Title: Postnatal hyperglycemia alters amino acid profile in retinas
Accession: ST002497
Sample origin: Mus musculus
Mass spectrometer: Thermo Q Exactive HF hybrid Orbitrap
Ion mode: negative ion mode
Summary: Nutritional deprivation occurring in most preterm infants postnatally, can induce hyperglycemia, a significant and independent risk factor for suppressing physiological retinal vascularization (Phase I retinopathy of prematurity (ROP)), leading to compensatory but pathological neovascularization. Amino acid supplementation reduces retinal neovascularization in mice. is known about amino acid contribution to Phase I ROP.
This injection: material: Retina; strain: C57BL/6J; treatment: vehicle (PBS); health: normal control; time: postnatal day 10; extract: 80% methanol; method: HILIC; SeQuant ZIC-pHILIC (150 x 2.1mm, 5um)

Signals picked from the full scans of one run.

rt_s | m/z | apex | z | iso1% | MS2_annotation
191 | 107.0430 | 4.1e5 | - | - |
193 | 207.0112 | 3.2e5 | - | - |
195 | 254.0122 | 2.3e5 | - | - |
196 | 112.9625 | 3.4e6 | - | - |
196 | 309.1010 | 3.9e5 | - | - |
196 | 146.0235 | 3.4e5 | - | - |
196 | 174.0583 | 2.4e5 | - | - |
196 | 129.0544 | 2.4e5 | - | - |
196 | 157.0857 | 2.3e5 | - | - |
196 | 530.2789 | 2.0e5 | - | - |
196 | 165.0545 | 1.8e5 | - | - |
197 | 113.0058 | 4.3e6 | 1 | 2 |
197 | 115.0751 | 5.1e5 | - | - |
197 | 202.1075 | 3.5e5 | - | - |
197 | 236.0921 | 2.8e5 | - | - |
197 | 237.1237 | 2.2e5 | - | - |
199 | 112.9840 | 4.3e8 | 1 | 2 |
199 | 174.9848 | 6.2e6 | - | - |
199 | 226.9776 | 4.8e6 | 1 | 4 |
201 | 68.9944 | 2.6e7 | 1 | 1 |
201 | 108.0191 | 2.6e5 | - | - |
202 | 113.0061 | 3.6e6 | 1 | 2 |
202 | 213.9629 | 3.0e5 | - | - |
203 | 175.9882 | 1.7e5 | - | - |
205 | 112.9627 | 3.6e6 | 1 | 2 |
205 | 202.0282 | 2.8e5 | - | - |
205 | 162.9589 | 1.8e5 | - | - |
206 | 113.0056 | 4.1e6 | - | - |
206 | 68.9839 | 2.8e5 | - | - |
206 | 137.0231 | 2.5e5 | - | - |
211 | 113.0057 | 1.6e6 | - | - |
213 | 121.0282 | 8.1e5 | - | - |
214 | 150.0007 | 1.8e6 | 1 | 7 |
214 | 112.9624 | 1.0e6 | - | - |
217 | 107.0350 | 2.8e6 | - | - |
217 | 148.9997 | 3.1e5 | - | - |
223 | 165.9778 | 5.0e6 | 1 | 7 |
224 | 246.9911 | 2.3e5 | 1 | 8 |
227 | 172.9903 | 1.9e5 | 1 | 7 |
228 | 89.0232 | 1.3e6 | 1 | 2 |
230 | 131.0350 | 3.8e5 | - | - |
240 | 114.9350 | 2.5e5 | - | - |
243 | 134.0459 | 3.3e5 | - | - |
246 | 101.0596 | 2.7e5 | 1 | 4 |
248 | 128.0163 | 5.5e5 | 1 | 4 |
257 | 121.0283 | 2.3e5 | - | - |
260 | 190.0533 | 3.4e5 | - | - |
261 | 109.0394 | 7.9e5 | - | - |
261 | 83.0238 | 7.4e5 | - | - |
261 | 145.0507 | 5.8e5 | 1 | 6 |
261 | 91.0289 | 4.3e5 | - | - |
261 | 163.0613 | 4.1e5 | - | - |
261 | 92.0242 | 3.8e5 | 1 | 3 |
261 | 107.0430 | 3.6e5 | - | - |
261 | 82.0398 | 3.5e5 | - | - |
261 | 133.0507 | 3.4e5 | - | - |
261 | 136.0504 | 2.9e5 | 1 | 5 |
261 | 110.0347 | 2.8e5 | 1 | 4 |
261 | 150.0661 | 2.2e5 | - | - |
261 | 122.0347 | 1.9e5 | 1 | 4 |
261 | 123.0551 | 1.9e5 | - | - |
265 | 131.0350 | 3.0e5 | - | - |
266 | 121.0394 | 3.4e6 | 1 | 7 |
267 | 125.0344 | 7.3e5 | 1 | 4 |
267 | 241.0823 | 4.8e5 | 1 | 9 |
271 | 132.0554 | 6.3e5 | - | - |
271 | 131.0350 | 3.2e5 | - | - |
271 | 148.0504 | 2.4e5 | - | - |
271 | 130.0398 | 1.7e5 | - | - |
278 | 117.0544 | 4.5e5 | - | - |
283 | 151.0501 | 5.0e5 | 1 | 6 |
283 | 146.0269 | 4.9e5 | - | - |
291 | 131.0350 | 3.5e5 | - | - |
295 | 129.0544 | 1.8e5 | 1 | 6 |
306 | 87.0439 | 2.6e5 | - | - |
307 | 137.0344 | 5.3e5 | 1 | 5 |
310 | 133.9904 | 1.7e6 | 1 | 2 |
310 | 85.0283 | 2.6e5 | 1 | 4 |
315 | 227.0666 | 5.5e5 | 1 | 8 |
323 | 394.0921 | 3.9e5 | 1 | 12 |
327 | 204.0656 | 2.0e5 | - | - |
331 | 166.0167 | 8.7e6 | 1 | 4 |
335 | 111.0186 | 1.1e7 | 1 | 4 |
338 | 151.0113 | 2.6e5 | 1 | 5 |
346 | 103.0388 | 1.4e6 | 1 | 3 |
346 | 172.9568 | 2.5e5 | - | - |
347 | 134.0459 | 4.0e5 | 1 | 4 |
353 | 87.0075 | 3.6e5 | 1 | 3 |
356 | 189.0329 | 1.7e5 | 1 | 6 |
357 | 132.0111 | 1.6e6 | 1 | 3 |
364 | 110.9745 | 3.2e5 | - | - |
365 | 437.2134 | 3.4e5 | - | - |
369 | 218.1024 | 8.6e6 | 1 | 9 |
369 | 124.0061 | 1.2e6 | 1 | 1 |
369 | 73.0282 | 8.1e5 | 1 | 3 |
369 | 166.0531 | 5.9e5 | - | - |
369 | 100.9844 | 5.4e5 | - | - |
369 | 134.0459 | 3.6e5 | - | - |
369 | 240.0846 | 3.4e5 | 1 | 9 |
369 | 129.0180 | 2.0e5 | - | - |
377 | 119.9934 | 3.8e5 | - | - |
378 | 148.0061 | 1.8e5 | - | - |
381 | 188.8964 | 2.6e5 | - | - |
384 | 84.9499 | 1.5e6 | - | - |
385 | 82.9529 | 3.8e6 | - | - |
385 | 130.0496 | 5.8e5 | 1 | 4 |
385 | 190.0169 | 2.2e5 | - | - |
387 | 181.0495 | 1.0e6 | 1 | 8 |
387 | 112.0503 | 4.6e5 | 1 | 4 |
389 | 327.0231 | 3.9e6 | 1 | 10 |
392 | 166.0167 | 1.7e6 | 1 | 3 |
392 | 410.0869 | 6.5e5 | 1 | 12 |
395 | 265.0436 | 4.5e5 | 1 | 10 |
395 | 327.0438 | 2.2e5 | - | - |
395 | 425.1196 | 2.1e5 | 1 | 24 |
397 | 196.0275 | 8.2e5 | 1 | 5 |
397 | 271.0389 | 3.9e5 | 1 | 9 |
397 | 509.1132 | 2.4e5 | 1 | 23 |
397 | 440.0974 | 2.2e5 | 1 | 13 |
400 | 111.0186 | 1.6e7 | 1 | 4 |
400 | 487.1312 | 2.0e6 | 1 | 17 |
400 | 178.0168 | 1.5e6 | 1 | 4 |
400 | 422.0870 | 2.6e5 | 1 | 14 |
401 | 243.0615 | 1.0e7 | 1 | 9 |
401 | 103.0387 | 5.8e6 | 1 | 4 |
401 | 279.0383 | 6.4e5 | 1 | 10 |
404 | 306.0573 | 1.1e6 | 1 | 9 |
404 | 401.0821 | 2.7e5 | 1 | 15 |
404 | 418.1679 | 1.7e5 | 1 | 9 |
406 | 408.1406 | 1.1e6 | 1 | 19 |
407 | 131.0350 | 1.8e5 | - | - |
409 | 89.0077 | 1.9e5 | - | - |
410 | 164.0704 | 5.7e6 | 1 | 8 |
410 | 379.1001 | 4.0e6 | 1 | 14 |
410 | 174.0978 | 1.1e6 | - | - |
410 | 404.1304 | 3.0e5 | 1 | 17 |
410 | 135.0579 | 2.7e5 | - | - |
412 | 89.0381 | 4.9e5 | - | - |
412 | 245.0772 | 1.8e5 | 1 | 11 |
413 | 164.0341 | 2.3e5 | 1 | 10 |
414 | 92.0241 | 5.2e5 | - | - |
414 | 136.0270 | 3.8e5 | - | - |
415 | 160.0603 | 9.2e5 | 1 | 6 |
417 | 135.0298 | 3.6e7 | 1 | 5 |
417 | 89.0073 | 9.8e5 | - | - |
418 | 89.0380 | 1.5e6 | - | - |
421 | 271.0693 | 3.9e5 | 1 | 12 |
421 | 451.0717 | 2.1e5 | 1 | 17 |
422 | 89.0380 | 2.1e6 | 1 | 2 |
422 | 135.0586 | 2.7e5 | - | - |
423 | 293.0512 | 1.7e6 | 1 | 10 |
423 | 189.0565 | 3.8e5 | 1 | 8 |
423 | 135.0020 | 2.7e5 | - | - |
423 | 270.9750 | 2.0e5 | - | - |
424 | 89.0229 | 1.9e8 | 1 | 4 |
424 | 187.0408 | 6.1e6 | 1 | 5 |
424 | 186.0445 | 1.5e6 | - | - |
424 | 288.9855 | 5.4e5 | - | - |
424 | 87.0075 | 3.0e5 | - | - |
424 | 71.0126 | 1.7e5 | - | - |
426 | 89.0379 | 2.4e6 | 1 | 2 |
427 | 89.0386 | 1.2e6 | 1 | 4 |
427 | 315.0332 | 3.0e5 | 1 | 15 |
428 | 89.0382 | 2.1e6 | 1 | 4 |
428 | 157.0119 | 7.8e5 | 1 | 5 |
430 | 89.0078 | 2.1e6 | 1 | 3 |
431 | 220.0080 | 2.2e5 | - | - |
431 | 197.0047 | 2.1e5 | - | - |
432 | 89.0077 | 1.1e6 | - | - |
432 | 221.0115 | 7.8e5 | - | - |
432 | 172.9568 | 3.0e5 | - | - |
435 | 89.0384 | 4.7e5 | - | - |
435 | 89.0082 | 3.9e5 | - | - |
436 | 306.0574 | 2.9e5 | 1 | 13 |
437 | 235.9528 | 3.5e5 | - | - |
440 | 146.9647 | 3.6e6 | 1 | 0 |
440 | 187.0409 | 1.5e6 | - | - |
440 | 221.0114 | 7.8e5 | - | - |
443 | 116.0340 | 1.8e5 | - | - |
444 | 130.0860 | 6.9e6 | 1 | 6 |
444 | 137.1032 | 9.6e5 | - | - |
444 | 103.0136 | 7.9e5 | 1 | 2 |
444 | 217.0821 | 4.3e5 | 1 | 8 |
444 | 193.0707 | 2.9e5 | 1 | 8 |
447 | 123.9875 | 1.8e5 | - | - |
448 | 106.0397 | 3.4e6 | 1 | 4 |
448 | 107.0350 | 1.1e6 | - | - |
448 | 83.0238 | 3.3e5 | - | - |
448 | 109.0394 | 3.1e5 | - | - |
448 | 145.0507 | 2.4e5 | - | - |
448 | 91.0288 | 1.7e5 | - | - |
450 | 191.0299 | 2.1e5 | 1 | 7 |
451 | 330.0686 | 2.2e6 | 1 | 10 |
451 | 128.0081 | 2.4e5 | - | - |
453 | 128.0606 | 2.9e5 | 1 | 6 |
453 | 267.1526 | 2.5e5 | 1 | 11 |
453 | 132.0554 | 2.2e5 | - | - |
454 | 202.1075 | 1.7e5 | 1 | 13 |
456 | 128.0339 | 3.8e7 | 1 | 6 |
456 | 396.1154 | 1.3e6 | 1 | 15 |
456 | 119.0337 | 4.9e5 | 1 | 5 |
456 | 470.1887 | 3.0e5 | 1 | 22 |
456 | 264.1085 | 2.4e5 | - | - |
457 | 267.0727 | 4.1e7 | 1 | 11 |
457 | 135.0299 | 8.2e6 | 1 | 5 |
457 | 535.1539 | 2.0e6 | 1 | 20 | C20H23N8O10-
457 | 268.0703 | 4.8e5 | 1 | 8 |
459 | 92.0241 | 2.4e5 | - | - |
459 | 145.0507 | 2.0e5 | - | - |
460 | 128.0080 | 3.3e5 | - | - |
460 | 266.9955 | 2.5e5 | 1 | 13 |
461 | 266.9931 | 2.6e5 | 1 | 12 |
462 | 128.0075 | 2.1e5 | - | - |
464 | 351.0553 | 1.7e5 | 1 | 14 |
465 | 289.0550 | 2.0e5 | - | - |
468 | 557.1359 | 1.7e5 | 1 | 19 |
469 | 137.1032 | 9.3e5 | - | - |
469 | 131.0894 | 2.5e5 | 1 | 6 |
471 | 116.0704 | 2.2e5 | - | - |
472 | 187.0714 | 6.9e5 | 1 | 6 |
472 | 178.0710 | 4.1e5 | 1 | 6 |
475 | 215.8368 | 4.0e5 | - | - |
475 | 192.0325 | 2.5e5 | 1 | 6 |
477 | 126.9037 | 3.4e6 | - | - |
477 | 144.0290 | 5.1e5 | 1 | 4 |
477 | 126.0184 | 1.9e5 | 1 | 4 |
477 | 217.8350 | 1.7e5 | - | - |
477 | 316.7385 | 1.7e5 | - | - |
480 | 132.0554 | 2.7e5 | 1 | 7 |
480 | 145.0507 | 2.3e5 | - | - |
480 | 163.0614 | 1.7e5 | 1 | 7 |
481 | 146.0446 | 4.6e6 | 1 | 5 |
481 | 176.0012 | 4.3e5 | 1 | 4 |
483 | 286.0862 | 1.9e5 | 1 | 13 |
484 | 137.0343 | 8.3e6 | 1 | 6 |
484 | 93.0445 | 1.5e6 | 1 | 4 |
484 | 119.0337 | 1.4e6 | 1 | 3 |
484 | 150.0383 | 1.8e5 | 1 | 5 |
486 | 154.0563 | 8.6e5 | - | - |
487 | 203.0815 | 9.1e6 | 1 | 12 |
487 | 124.9901 | 5.5e6 | 1 | 1 |
487 | 189.0394 | 4.0e6 | 1 | 7 |
487 | 225.0637 | 4.1e5 | 1 | 10 |
487 | 429.1537 | 3.2e5 | 1 | 21 |
487 | 407.1719 | 2.1e5 | 1 | 21 |
487 | 263.0338 | 2.0e5 | 1 | 9 |
494 | 277.0243 | 1.9e5 | 1 | 7 |
498 | 155.0450 | 3.1e5 | 1 | 5 |
498 | 103.0136 | 1.9e5 | - | - |
501 | 171.0651 | 2.0e5 | 1 | 8 |
503 | 242.0776 | 2.8e6 | 1 | 9 |
503 | 110.0347 | 4.1e5 | 1 | 3 |
504 | 173.0071 | 3.8e5 | 1 | 4 |
504 | 152.0220 | 1.9e5 | 1 | 5 |
504 | 75.0075 | 1.7e5 | - | - |
506 | 151.0248 | 1.5e7 | 1 | 5 |
506 | 303.0590 | 4.9e5 | 1 | 10 |
507 | 325.0411 | 3.5e5 | 1 | 10 |
514 | 163.0600 | 9.9e5 | 1 | 5 |
515 | 243.0616 | 1.3e6 | 1 | 9 |
518 | 133.0143 | 2.3e5 | 1 | 5 |
520 | 150.0409 | 7.2e6 | 1 | 5 |
520 | 323.0729 | 2.5e5 | 1 | 12 |
521 | 301.0909 | 1.8e5 | 1 | 9 |
522 | 152.9945 | 2.1e5 | 1 | 4 |
523 | 191.0186 | 5.3e6 | 1 | 6 |
523 | 129.0180 | 2.6e6 | 1 | 5 |
523 | 172.0229 | 4.6e5 | 1 | 4 |
532 | 172.9568 | 5.8e5 | - | - |
537 | 117.0737 | 2.5e5 | 1 | 6 |
539 | 116.0704 | 5.3e6 | 1 | 0 |
539 | 122.0842 | 5.5e5 | - | - |
543 | 282.0837 | 9.4e6 | 1 | 11 | Guanosine, C10H13N5O5 [M-H]-
543 | 179.0550 | 2.7e6 | 1 | 5 |
543 | 565.1759 | 3.9e5 | 1 | 21 |
543 | 304.0657 | 3.1e5 | 1 | 11 |
547 | 105.0180 | 3.7e5 | 1 | 3 |
547 | 149.0443 | 2.7e5 | 1 | 5 |
551 | 226.0383 | 2.8e5 | 1 | 6 |
554 | 114.0547 | 5.5e6 | 1 | 0 |
554 | 120.0686 | 4.1e5 | - | - |
554 | 254.0148 | 3.9e5 | 1 | 7 |
554 | 115.0581 | 2.8e5 | 1 | 6 |
565 | 354.0313 | 3.6e5 | 1 | 6 |
565 | 372.0931 | 3.4e5 | 1 | 17 |
566 | 180.0655 | 9.7e6 | 1 | 9 |
566 | 383.1219 | 9.7e5 | 1 | 18 |
566 | 202.0476 | 6.1e5 | 1 | 9 |
566 | 151.0600 | 2.8e5 | 1 | 5 |
566 | 393.1493 | 2.2e5 | 1 | 10 |
566 | 354.0826 | 1.8e5 | 1 | 17 |
568 | 287.0515 | 1.5e6 | 1 | 10 |
568 | 190.0928 | 1.2e6 | - | - |
568 | 111.0187 | 2.8e5 | 1 | 4 |
573 | 135.0285 | 1.1e7 | 1 | 4 |
575 | 327.0563 | 8.6e5 | 1 | 10 |
579 | 167.0198 | 1.0e6 | 1 | 4 |
582 | 106.0397 | 5.4e5 | 1 | 4 |
582 | 107.0350 | 2.0e5 | - | - |
585 | 222.0974 | 2.2e6 | 1 | 8 |
585 | 101.0231 | 8.7e5 | 1 | 3 |
585 | 133.0130 | 3.1e5 | 1 | 4 |
586 | 158.0447 | 2.3e5 | 1 | 6 |
587 | 245.0425 | 1.5e6 | 1 | 6 |
587 | 163.0236 | 1.8e5 | 1 | 6 |
593 | 383.1139 | 2.9e5 | 1 | 12 |
593 | 179.0550 | 2.5e5 | 1 | 6 |
593 | 307.0666 | 1.7e5 | 1 | 10 |
594 | 123.9008 | 3.0e5 | - | - |
595 | 199.0003 | 2.0e5 | 1 | 5 |
605 | 102.0548 | 2.6e5 | - | - |
605 | 142.9160 | 2.2e5 | - | - |
605 | 140.9181 | 2.1e5 | - | - |
607 | 270.9453 | 1.6e6 | 1 | 7 |
607 | 214.7822 | 3.1e5 | 1 | 5 |
607 | 258.9817 | 1.8e5 | 1 | 7 |
608 | 215.0319 | 5.9e5 | - | - |
609 | 165.0393 | 1.1e6 | 1 | 4 |
609 | 80.9156 | 1.1e6 | - | - |
609 | 78.9176 | 9.2e5 | - | - |
609 | 252.8835 | 2.2e5 | - | - |
609 | 254.8814 | 2.2e5 | - | - |
609 | 217.0291 | 1.9e5 | 1 | 7 |
611 | 145.0130 | 1.4e6 | 1 | 5 |
611 | 189.0031 | 3.4e5 | 1 | 6 |
612 | 326.0643 | 4.5e5 | 1 | 12 |
612 | 132.8666 | 4.2e5 | - | - |
612 | 236.9621 | 3.5e5 | 1 | 5 |
612 | 174.0397 | 3.3e5 | 1 | 5 |
612 | 210.9308 | 2.9e5 | - | - |
612 | 290.0877 | 2.8e5 | 1 | 14 |
612 | 134.8637 | 2.0e5 | - | - |
614 | 96.9685 | 1.1e7 | 1 | 1 |
614 | 191.0187 | 1.1e6 | 1 | 5 |
614 | 208.9337 | 7.7e5 | - | - |
614 | 227.9990 | 7.5e5 | - | - |
614 | 92.9268 | 5.7e5 | - | - |
614 | 99.0075 | 4.0e5 | 1 | 3 |
614 | 94.9238 | 3.7e5 | - | - |
614 | 174.8279 | 1.9e5 | - | - |
615 | 157.0355 | 3.7e6 | 1 | 4 |
615 | 170.8321 | 1.1e6 | 1 | 4 |
615 | 168.8351 | 6.6e5 | - | - |
615 | 226.0117 | 5.7e5 | - | - |
615 | 111.0075 | 3.0e5 | - | - |
615 | 195.0095 | 2.7e5 | 1 | 4 |
615 | 228.0086 | 1.8e5 | 1 | 9 |
615 | 117.0181 | 1.7e5 | - | - |
616 | 226.9956 | 1.2e7 | 1 | 0 |
616 | 217.0476 | 1.2e6 | 1 | 6 |
616 | 308.0982 | 9.9e5 | 1 | 11 |
616 | 208.9849 | 6.2e5 | 1 | 7 |
616 | 146.0446 | 3.6e5 | 1 | 4 |
616 | 142.9974 | 3.5e5 | - | - |
616 | 134.8934 | 2.5e5 | - | - |
619 | 115.0024 | 2.5e5 | - | - |
622 | 197.8069 | 1.8e5 | - | - |
625 | 106.0398 | 4.0e5 | - | - |
625 | 275.0535 | 2.4e5 | 1 | 9 |
626 | 181.0707 | 6.6e5 | 1 | 5 |
629 | 123.9008 | 3.3e5 | - | - |
629 | 239.1142 | 2.2e5 | 1 | 12 |
630 | 172.9569 | 2.9e5 | - | - |
633 | 195.0500 | 4.3e6 | 1 | 6 |
635 | 254.0148 | 6.1e5 | 1 | 6 |
635 | 387.0777 | 1.7e5 | 1 | 14 |
636 | 189.0871 | 2.0e5 | 1 | 7 |
638 | 204.0327 | 2.1e5 | - | - |
639 | 165.0392 | 2.5e6 | 1 | 4 |
640 | 106.0398 | 4.4e5 | - | - |
642 | 181.0278 | 1.0e6 | 1 | 4 |
642 | 130.0497 | 3.9e5 | - | - |
643 | 179.0550 | 5.1e5 | 1 | 6 |
643 | 147.0287 | 4.2e5 | 1 | 5 |
643 | 71.0126 | 3.6e5 | 1 | 2 |
643 | 101.0232 | 2.4e5 | - | - |
643 | 113.0231 | 2.4e5 | 1 | 7 |
645 | 346.0552 | 2.0e6 | 1 | 10 |
647 | 298.1138 | 1.8e6 | 1 | 11 |
647 | 310.0775 | 1.3e6 | 1 | 10 |
647 | 173.0081 | 4.0e5 | 1 | 6 |
647 | 139.9833 | 3.5e5 | - | - |
648 | 294.0285 | 7.7e5 | 1 | 9 |
648 | 292.0670 | 4.6e5 | 1 | 11 |
648 | 367.1047 | 4.6e5 | 1 | 13 |
648 | 142.9973 | 3.6e5 | - | - |
650 | 118.0496 | 6.3e6 | 1 | 4 |
651 | 130.0499 | 1.7e6 | 1 | 5 |
651 | 123.0601 | 5.3e5 | - | - |
651 | 334.1251 | 3.0e5 | 1 | 17 |
651 | 346.0886 | 2.5e5 | 1 | 11 |
653 | 171.0053 | 2.6e5 | - | - |
654 | 154.0610 | 6.2e6 | 1 | 5 |
654 | 328.0781 | 2.6e5 | 1 | 18 |
656 | 165.0181 | 9.1e6 | 1 | 8 |
656 | 121.0282 | 1.4e6 | 1 | 6 |
656 | 163.0722 | 7.5e5 | - | - |
656 | 318.0953 | 6.3e5 | 1 | 10 |
656 | 387.1648 | 2.3e5 | 1 | 14 |
656 | 88.0245 | 2.0e5 | - | - |
